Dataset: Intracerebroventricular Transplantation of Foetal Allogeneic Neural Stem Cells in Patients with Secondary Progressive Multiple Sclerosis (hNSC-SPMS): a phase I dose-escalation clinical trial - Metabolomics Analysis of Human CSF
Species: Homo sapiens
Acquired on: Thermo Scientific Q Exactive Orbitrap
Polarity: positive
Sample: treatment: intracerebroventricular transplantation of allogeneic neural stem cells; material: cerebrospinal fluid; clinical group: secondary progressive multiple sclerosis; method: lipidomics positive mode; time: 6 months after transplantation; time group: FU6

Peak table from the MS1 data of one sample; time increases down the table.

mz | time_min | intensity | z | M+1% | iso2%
448.100 | 1.10 | 3.3e4 | - | - | -
176.023 | 1.10 | 1.7e4 | - | - | -
368.072 | 1.10 | 1.6e4 | - | - | -
309.206 | 1.13 | 1.6e5 | - | - | -
179.076 | 1.13 | 5.8e4 | - | - | -
227.106 | 1.13 | 5.5e4 | - | - | -
244.103 | 1.13 | 5.3e4 | - | - | -
407.101 | 1.13 | 2.9e4 | - | - | -
228.159 | 1.13 | 2.9e4 | - | - | -
203.093 | 1.13 | 2.9e4 | - | - | -
201.063 | 1.13 | 2.7e4 | - | - | -
331.188 | 1.13 | 2.7e4 | - | - | -
449.096 | 1.13 | 2.0e4 | - | - | -
201.097 | 1.13 | 1.9e4 | - | - | -
327.253 | 1.15 | 6.7e4 | - | - | -
379.131 | 1.15 | 2.7e4 | - | - | -
158.049 | 1.15 | 2.6e4 | - | - | -
290.269 | 1.15 | 2.6e4 | - | - | -
221.117 | 1.15 | 2.5e4 | - | - | -
209.081 | 1.15 | 2.1e4 | - | - | -
361.102 | 1.15 | 2.1e4 | - | - | -
282.014 | 1.15 | 1.9e4 | - | - | -
137.719 | 1.17 | 4.3e4 | - | - | -
299.258 | 1.17 | 3.3e4 | - | - | -
186.079 | 1.19 | 2.5e5 | - | - | -
397.083 | 1.19 | 2.2e5 | - | - | -
333.118 | 1.19 | 1.8e5 | - | - | -
398.084 | 1.19 | 1.4e5 | - | - | -
247.012 | 1.19 | 1.3e5 | - | - | -
413.061 | 1.19 | 1.1e5 | - | - | -
334.116 | 1.19 | 1.1e5 | - | - | -
399.080 | 1.19 | 8.9e4 | - | - | -
272.047 | 1.19 | 8.2e4 | - | - | -
273.027 | 1.19 | 7.2e4 | - | - | -
291.038 | 1.19 | 7.1e4 | - | - | -
333.085 | 1.19 | 5.6e4 | - | - | -
419.065 | 1.19 | 5.5e4 | - | - | -
441.047 | 1.19 | 4.2e4 | - | - | -
152.024 | 1.21 | 2.5e5 | - | - | -
253.016 | 1.21 | 2.5e5 | - | - | -
266.998 | 1.21 | 2.5e5 | - | - | -
343.089 | 1.21 | 2.4e5 | - | - | -
331.106 | 1.21 | 2.4e5 | - | - | -
357.139 | 1.21 | 2.4e5 | - | - | -
192.979 | 1.21 | 2.4e5 | - | - | -
194.030 | 1.21 | 2.3e5 | - | - | -
212.081 | 1.21 | 2.3e5 | - | - | -
208.031 | 1.21 | 2.2e5 | - | - | -
329.126 | 1.21 | 2.2e5 | 1 | 18 | -
286.099 | 1.21 | 2.2e5 | - | - | -
303.055 | 1.21 | 2.2e5 | - | - | -
265.090 | 1.21 | 2.2e5 | - | - | -
267.034 | 1.21 | 2.1e5 | - | - | -
251.003 | 1.21 | 2.0e5 | - | - | -
288.078 | 1.21 | 2.0e5 | - | - | -
170.034 | 1.21 | 1.8e5 | - | - | -
177.125 | 1.21 | 1.8e5 | - | - | -
287.097 | 1.21 | 1.8e5 | - | - | -
308.025 | 1.21 | 1.7e5 | - | - | -
266.087 | 1.21 | 1.7e5 | - | - | -
253.996 | 1.21 | 1.6e5 | - | - | -
254.014 | 1.21 | 1.5e5 | - | - | -
433.062 | 1.21 | 1.3e5 | - | - | -
270.068 | 1.21 | 1.3e5 | - | - | -
171.031 | 1.21 | 1.2e5 | - | - | -
234.007 | 1.21 | 1.2e5 | - | - | -
210.011 | 1.21 | 1.1e5 | - | - | -
289.076 | 1.21 | 1.1e5 | - | - | -
271.065 | 1.21 | 1.0e5 | - | - | -
265.018 | 1.21 | 1.0e5 | - | - | -
269.977 | 1.21 | 9.0e4 | - | - | -
268.088 | 1.21 | 9.0e4 | - | - | -
290.058 | 1.21 | 8.7e4 | - | - | -
438.613 | 1.21 | 8.6e4 | - | - | -
208.040 | 1.21 | 8.6e4 | - | - | -
255.108 | 1.21 | 8.2e4 | - | - | -
134.639 | 1.21 | 8.1e4 | - | - | -
176.985 | 1.21 | 7.5e4 | - | - | -
449.049 | 1.21 | 7.5e4 | - | - | -
286.009 | 1.21 | 7.0e4 | - | - | -
253.146 | 1.21 | 6.9e4 | - | - | -
231.980 | 1.21 | 6.7e4 | - | - | -
396.070 | 1.21 | 6.7e4 | - | - | -
291.056 | 1.21 | 6.1e4 | - | - | -
523.097 | 1.21 | 5.4e4 | - | - | -
327.147 | 1.21 | 5.2e4 | - | - | -
308.116 | 1.21 | 4.5e4 | - | - | -
247.242 | 1.21 | 4.1e4 | - | - | -
291.195 | 1.21 | 4.0e4 | - | - | -
162.066 | 1.21 | 3.5e4 | - | - | -
206.175 | 1.21 | 3.1e4 | - | - | -
367.245 | 1.21 | 3.1e4 | - | - | -
361.007 | 1.23 | 1.4e5 | - | - | -
473.081 | 1.23 | 1.3e5 | - | - | -
382.044 | 1.23 | 1.2e5 | - | - | -
326.093 | 1.23 | 7.7e4 | - | - | -
237.079 | 1.23 | 7.0e4 | - | - | -
533.138 | 1.23 | 6.9e4 | - | - | -
489.058 | 1.23 | 5.9e4 | - | - | -
558.171 | 1.23 | 5.1e4 | - | - | -
200.023 | 1.23 | 3.8e4 | - | - | -
467.262 | 1.23 | 3.6e4 | - | - | -
263.134 | 1.23 | 3.6e4 | - | - | -
277.176 | 1.23 | 3.6e4 | - | - | -
158.117 | 1.23 | 3.2e4 | - | - | -
239.149 | 1.23 | 3.2e4 | - | - | -
187.144 | 1.23 | 2.8e4 | - | - | -
411.250 | 1.25 | 1.3e5 | - | - | -
397.292 | 1.25 | 1.1e5 | - | - | -
339.289 | 1.25 | 1.0e5 | - | - | -
390.321 | 1.25 | 8.9e4 | - | - | -
431.348 | 1.25 | 8.4e4 | - | - | -
455.253 | 1.25 | 7.6e4 | - | - | -
483.272 | 1.25 | 6.6e4 | - | - | -
401.075 | 1.25 | 6.5e4 | - | - | -
374.298 | 1.25 | 5.1e4 | - | - | -
184.045 | 1.25 | 3.6e4 | - | - | -
203.088 | 1.25 | 3.2e4 | - | - | -
670.218 | 1.27 | 5.2e4 | - | - | -
597.200 | 1.27 | 3.7e4 | - | - | -
432.237 | 1.27 | 2.8e4 | - | - | -
471.214 | 1.27 | 2.7e4 | - | - | -
341.305 | 1.27 | 2.6e4 | - | - | -
183.011 | 1.29 | 3.2e4 | - | - | -
305.109 | 1.29 | 3.0e4 | - | - | -
262.150 | 1.29 | 2.9e4 | - | - | -
440.267 | 1.31 | 8.1e4 | - | - | -
479.320 | 1.31 | 4.7e4 | - | - | -
281.952 | 1.31 | 2.3e4 | - | - | -
576.105 | 1.31 | 2.2e4 | - | - | -
199.999 | 1.33 | 1.1e5 | - | - | -
556.441 | 1.33 | 6.9e4 | - | - | -
322.990 | 1.33 | 5.0e4 | - | - | -
349.000 | 1.33 | 4.7e4 | - | - | -
249.185 | 1.33 | 4.3e4 | - | - | -
206.027 | 1.33 | 4.1e4 | - | - | -
419.262 | 1.33 | 3.9e4 | - | - | -
269.247 | 1.33 | 3.8e4 | - | - | -
221.087 | 1.33 | 3.8e4 | - | - | -
226.109 | 1.33 | 3.5e4 | - | - | -
158.049 | 1.33 | 3.4e4 | - | - | -
286.996 | 1.33 | 3.2e4 | - | - | -
290.269 | 1.33 | 3.2e4 | - | - | -
230.248 | 1.33 | 3.1e4 | - | - | -
198.989 | 1.33 | 3.0e4 | - | - | -
331.004 | 1.33 | 2.8e4 | - | - | -
328.091 | 1.33 | 2.6e4 | - | - | -
143.036 | 1.33 | 2.5e4 | - | - | -
307.012 | 1.33 | 2.4e4 | - | - | -
199.075 | 1.33 | 2.1e4 | - | - | -
367.070 | 1.36 | 5.4e4 | - | - | -
218.070 | 1.36 | 4.8e4 | - | - | -
128.107 | 1.36 | 3.1e4 | - | - | -
671.243 | 1.36 | 2.7e4 | - | - | -
431.003 | 1.36 | 2.7e4 | - | - | -
426.987 | 1.36 | 2.5e4 | - | - | -
135.080 | 1.36 | 2.4e4 | - | - | -
341.001 | 1.36 | 1.7e4 | - | - | -
486.095 | 1.38 | 8.3e4 | - | - | -
468.389 | 1.38 | 5.7e4 | - | - | -
512.415 | 1.38 | 5.2e4 | - | - | -
179.076 | 1.38 | 5.1e4 | - | - | -
335.125 | 1.38 | 4.3e4 | - | - | -
313.143 | 1.38 | 3.9e4 | - | - | -
202.056 | 1.38 | 2.8e4 | - | - | -
144.032 | 1.38 | 2.8e4 | - | - | -
177.080 | 1.38 | 2.2e4 | - | - | -
496.340 | 1.40 | 6.3e4 | - | - | -
424.363 | 1.40 | 3.5e4 | - | - | -
593.157 | 1.40 | 3.1e4 | - | - | -
209.081 | 1.40 | 3.0e4 | - | - | -
218.106 | 1.40 | 2.3e4 | - | - | -
642.210 | 1.40 | 2.2e4 | - | - | -
155.118 | 1.40 | 1.8e4 | - | - | -
182.032 | 1.40 | 1.8e4 | - | - | -
539.128 | 1.42 | 8.2e4 | - | - | -
596.202 | 1.42 | 4.5e4 | - | - | -
271.226 | 1.42 | 2.4e4 | - | - | -
347.122 | 1.42 | 2.1e4 | - | - | -
303.077 | 1.44 | 5.2e4 | - | - | -
205.086 | 1.44 | 3.7e4 | - | - | -
202.129 | 1.44 | 3.1e4 | - | - | -
200.997 | 1.44 | 2.8e4 | - | - | -
561.110 | 1.46 | 1.9e5 | 1 | 48 | 29
521.118 | 1.46 | 1.6e5 | 1 | 53 | -
447.099 | 1.46 | 1.3e5 | - | - | -
597.181 | 1.46 | 1.2e5 | 1 | 44 | -
577.084 | 1.46 | 8.5e4 | - | - | -
465.110 | 1.46 | 4.2e4 | - | - | -
201.097 | 1.46 | 2.6e4 | - | - | -
385.243 | 1.48 | 1.7e5 | - | - | -
487.093 | 1.48 | 1.4e5 | 1 | 29 | -
503.066 | 1.48 | 4.4e4 | - | - | -
503.107 | 1.48 | 3.3e4 | - | - | -
618.101 | 1.50 | 1.7e5 | - | - | -
669.221 | 1.50 | 1.0e5 | - | - | -
297.203 | 1.50 | 6.3e4 | - | - | -
201.063 | 1.50 | 3.2e4 | - | - | -
170.034 | 1.52 | 1.3e5 | - | - | -
633.151 | 1.52 | 1.0e5 | - | - | -
526.316 | 1.52 | 6.1e4 | - | - | -
461.289 | 1.52 | 5.2e4 | - | - | -
160.045 | 1.52 | 4.0e4 | - | - | -
140.002 | 1.54 | 2.2e5 | - | - | -
243.071 | 1.54 | 2.0e5 | - | - | -
546.121 | 1.54 | 1.9e5 | 1 | 41 | -
496.170 | 1.54 | 1.9e5 | - | - | -
490.147 | 1.54 | 1.4e5 | - | - | -
561.098 | 1.54 | 1.3e5 | - | - | -
208.040 | 1.54 | 1.2e5 | - | - | -
147.063 | 1.54 | 1.1e5 | - | - | -
272.048 | 1.54 | 1.1e5 | - | - | -
265.252 | 1.54 | 1.0e5 | - | - | -
291.056 | 1.54 | 8.3e4 | - | - | -
273.027 | 1.54 | 8.2e4 | - | - | -
523.068 | 1.54 | 8.1e4 | - | - | -
415.072 | 1.54 | 7.6e4 | - | - | -
268.034 | 1.54 | 7.5e4 | - | - | -
270.975 | 1.54 | 7.0e4 | - | - | -
522.204 | 1.54 | 6.6e4 | - | - | -
358.049 | 1.54 | 6.3e4 | - | - | -
329.035 | 1.54 | 5.9e4 | - | - | -
266.027 | 1.54 | 5.8e4 | - | - | -
169.170 | 1.54 | 5.1e4 | - | - | -
175.769 | 1.54 | 4.3e4 | - | - | -
133.013 | 1.56 | 2.6e5 | - | - | -
359.063 | 1.56 | 2.5e5 | - | - | -
308.025 | 1.56 | 2.5e5 | - | - | -
266.087 | 1.56 | 2.3e5 | - | - | -
177.125 | 1.56 | 2.3e5 | - | - | -
125.100 | 1.56 | 2.2e5 | - | - | -
265.090 | 1.56 | 2.0e5 | - | - | -
253.996 | 1.56 | 1.7e5 | - | - | -
265.018 | 1.56 | 1.3e5 | - | - | -
418.125 | 1.56 | 1.2e5 | - | - | -
286.009 | 1.56 | 1.1e5 | - | - | -
176.985 | 1.56 | 1.0e5 | - | - | -
178.475 | 1.56 | 9.4e4 | - | - | -
438.611 | 1.56 | 8.7e4 | - | - | -
339.093 | 1.56 | 8.6e4 | - | - | -
211.990 | 1.56 | 8.5e4 | - | - | -
536.220 | 1.56 | 8.2e4 | - | - | -
247.012 | 1.56 | 7.3e4 | - | - | -
176.019 | 1.56 | 6.7e4 | - | - | -
177.101 | 1.56 | 6.5e4 | - | - | -
342.071 | 1.56 | 5.5e4 | - | - | -
134.021 | 1.56 | 5.2e4 | - | - | -
150.731 | 1.56 | 4.8e4 | - | - | -
286.099 | 1.58 | 2.2e5 | 1 | 20 | -
194.030 | 1.58 | 2.1e5 | - | - | -
287.097 | 1.58 | 2.1e5 | - | - | -
192.980 | 1.58 | 2.0e5 | - | - | -
253.016 | 1.58 | 1.6e5 | - | - | -
289.076 | 1.58 | 1.5e5 | - | - | -
270.068 | 1.58 | 1.4e5 | - | - | -
248.988 | 1.58 | 1.3e5 | - | - | -
290.058 | 1.58 | 1.2e5 | - | - | -
134.639 | 1.58 | 1.2e5 | - | - | -
194.070 | 1.58 | 1.1e5 | - | - | -
345.067 | 1.58 | 1.0e5 | - | - | -
206.043 | 1.58 | 1.0e5 | - | - | -
271.066 | 1.58 | 9.5e4 | - | - | -
234.007 | 1.58 | 9.1e4 | - | - | -
230.018 | 1.58 | 8.0e4 | - | - | -
291.038 | 1.58 | 7.9e4 | - | - | -
344.087 | 1.58 | 6.9e4 | - | - | -
401.166 | 1.58 | 5.7e4 | - | - | -
161.066 | 1.61 | 1.9e5 | - | - | -
254.014 | 1.61 | 1.7e5 | - | - | -
415.088 | 1.61 | 1.6e5 | - | - | -
288.079 | 1.61 | 1.6e5 | - | - | -
193.050 | 1.61 | 1.6e5 | - | - | -
487.079 | 1.61 | 1.5e5 | - | - | -
269.977 | 1.61 | 1.4e5 | - | - | -
268.089 | 1.61 | 1.3e5 | - | - | -
235.118 | 1.61 | 1.3e5 | - | - | -
223.154 | 1.61 | 1.1e5 | - | - | -
433.076 | 1.61 | 1.0e5 | - | - | -
295.175 | 1.61 | 8.1e4 | - | - | -
191.055 | 1.61 | 6.4e4 | - | - | -
273.045 | 1.61 | 5.5e4 | - | - | -
195.123 | 1.61 | 5.0e4 | - | - | -
175.040 | 1.61 | 4.5e4 | - | - | -
255.125 | 1.61 | 3.8e4 | - | - | -
357.050 | 1.62 | 2.4e5 | - | - | -
357.300 | 1.62 | 2.4e5 | 1 | 29 | -
449.079 | 1.62 | 2.1e5 | 1 | 45 | -
238.078 | 1.62 | 1.2e5 | - | - | -
339.289 | 1.62 | 1.1e5 | - | - | -
255.108 | 1.62 | 1.0e5 | - | - | -
344.976 | 1.62 | 8.7e4 | - | - | -
239.076 | 1.62 | 8.5e4 | - | - | -
185.086 | 1.62 | 7.0e4 | - | - | -
345.102 | 1.62 | 6.9e4 | - | - | -
383.045 | 1.62 | 5.2e4 | - | - | -
762.179 | 1.62 | 4.4e4 | - | - | -
269.211 | 1.62 | 4.3e4 | - | - | -
413.073 | 1.65 | 2.3e5 | - | - | -
361.007 | 1.65 | 2.3e5 | - | - | -
589.327 | 1.65 | 1.6e5 | - | - | -
473.081 | 1.65 | 1.4e5 | - | - | -
435.055 | 1.65 | 1.4e5 | - | - | -
531.274 | 1.65 | 1.3e5 | - | - | -
390.321 | 1.65 | 1.2e5 | - | - | -
397.293 | 1.65 | 1.1e5 | - | - | -
382.044 | 1.65 | 1.1e5 | - | - | -
401.075 | 1.65 | 9.9e4 | - | - | -
431.348 | 1.65 | 9.3e4 | - | - | -
411.250 | 1.65 | 9.3e4 | - | - | -
489.058 | 1.65 | 9.1e4 | - | - | -
374.079 | 1.65 | 9.1e4 | - | - | -
474.082 | 1.65 | 7.5e4 | - | - | -
584.473 | 1.65 | 6.6e4 | - | - | -
218.070 | 1.65 | 5.8e4 | - | - | -
332.119 | 1.65 | 4.9e4 | - | - | -
375.059 | 1.65 | 4.9e4 | - | - | -
483.271 | 1.65 | 3.7e4 | - | - | -
373.294 | 1.67 | 1.9e5 | 1 | 36 | -
540.447 | 1.67 | 8.5e4 | - | - | -
419.262 | 1.67 | 4.9e4 | - | - | -
420.332 | 1.67 | 3.9e4 | - | - | -
387.310 | 1.71 | 2.0e5 | - | - | -
613.146 | 1.71 | 8.6e4 | 1 | 51 | -
262.981 | 1.71 | 6.8e4 | - | - | -
507.066 | 1.71 | 5.4e4 | - | - | -
452.394 | 1.71 | 5.1e4 | - | - | -
322.990 | 1.71 | 3.7e4 | - | - | -
180.978 | 1.71 | 3.2e4 | - | - | -
635.128 | 1.73 | 1.9e5 | 1 | 62 | 45
595.136 | 1.73 | 1.5e5 | 1 | 51 | -
651.102 | 1.73 | 9.4e4 | - | - | -
556.442 | 1.73 | 6.0e4 | - | - | -
600.468 | 1.73 | 4.7e4 | - | - | -
593.158 | 1.73 | 3.9e4 | - | - | -
447.100 | 1.75 | 1.5e5 | 1 | 33 | -
173.128 | 1.75 | 5.1e4 | - | - | -
341.305 | 1.75 | 4.6e4 | - | - | -
299.258 | 1.75 | 4.2e4 | - | - | -
162.066 | 1.75 | 2.8e4 | - | - | -
561.110 | 1.77 | 1.2e5 | - | - | -
512.415 | 1.77 | 7.6e4 | - | - | -
597.180 | 1.77 | 5.5e4 | - | - | -
344.985 | 1.77 | 4.7e4 | - | - | -
482.405 | 1.77 | 4.6e4 | - | - | -
241.036 | 1.77 | 4.4e4 | - | - | -
521.117 | 1.79 | 1.9e5 | 1 | 39 | -
468.389 | 1.79 | 8.5e4 | - | - | -
496.340 | 1.79 | 7.3e4 | - | - | -
203.076 | 1.81 | 5.6e4 | - | - | -
255.232 | 1.81 | 4.8e4 | - | - | -
198.204 | 1.81 | 4.6e4 | - | - | -
169.170 | 1.81 | 4.3e4 | - | - | -
536.165 | 1.83 | 2.3e5 | - | - | -
265.089 | 1.83 | 1.8e5 | - | - | -
564.128 | 1.83 | 1.4e5 | - | - | -
207.027 | 1.83 | 1.2e5 | - | - | -
329.035 | 1.83 | 9.5e4 | - | - | -
148.065 | 1.83 | 8.3e4 | - | - | -
286.989 | 1.83 | 7.9e4 | - | - | -
167.154 | 1.83 | 5.3e4 | - | - | -
485.272 | 1.83 | 5.1e4 | - | - | -
158.117 | 1.85 | 3.7e4 | - | - | -
245.141 | 1.87 | 7.1e4 | - | - | -
285.242 | 1.89 | 2.4e5 | - | - | -
186.079 | 1.89 | 2.0e5 | - | - | -
385.243 | 1.89 | 1.8e5 | - | - | -
303.253 | 1.89 | 1.6e5 | - | - | -
336.326 | 1.89 | 5.5e4 | - | - | -
329.007 | 1.89 | 4.9e4 | - | - | -
212.081 | 1.91 | 2.5e5 | - | - | -
266.069 | 1.91 | 2.5e5 | - | - | -
152.024 | 1.91 | 2.4e5 | - | - | -
133.013 | 1.91 | 2.4e5 | - | - | -
153.003 | 1.91 | 2.3e5 | - | - | -
171.014 | 1.91 | 2.3e5 | - | - | -
177.125 | 1.91 | 2.1e5 | - | - | -
252.035 | 1.91 | 1.8e5 | - | - | -
433.084 | 1.91 | 1.6e5 | - | - | -
308.026 | 1.91 | 1.5e5 | - | - | -
253.017 | 1.91 | 1.4e5 | - | - | -
147.062 | 1.91 | 1.4e5 | - | - | -
193.050 | 1.91 | 1.4e5 | - | - | -
286.009 | 1.91 | 1.3e5 | - | - | -
235.118 | 1.91 | 1.2e5 | - | - | -
134.639 | 1.91 | 1.2e5 | - | - | -
345.101 | 1.91 | 1.1e5 | - | - | -
511.186 | 1.91 | 1.1e5 | - | - | -
438.611 | 1.91 | 1.0e5 | - | - | -
194.030 | 1.91 | 1.0e5 | - | - | -
143.055 | 1.91 | 1.0e5 | - | - | -
482.404 | 1.91 | 1.0e5 | - | - | -
325.022 | 1.91 | 9.6e4 | - | - | -
194.070 | 1.91 | 9.2e4 | - | - | -
345.068 | 1.91 | 9.2e4 | - | - | -
291.038 | 1.91 | 9.0e4 | - | - | -
339.093 | 1.91 | 8.9e4 | - | - | -
526.432 | 1.91 | 8.9e4 | - | - | -
270.975 | 1.91 | 8.7e4 | - | - | -
206.043 | 1.91 | 8.5e4 | - | - | -
221.084 | 1.91 | 6.7e4 | - | - | -
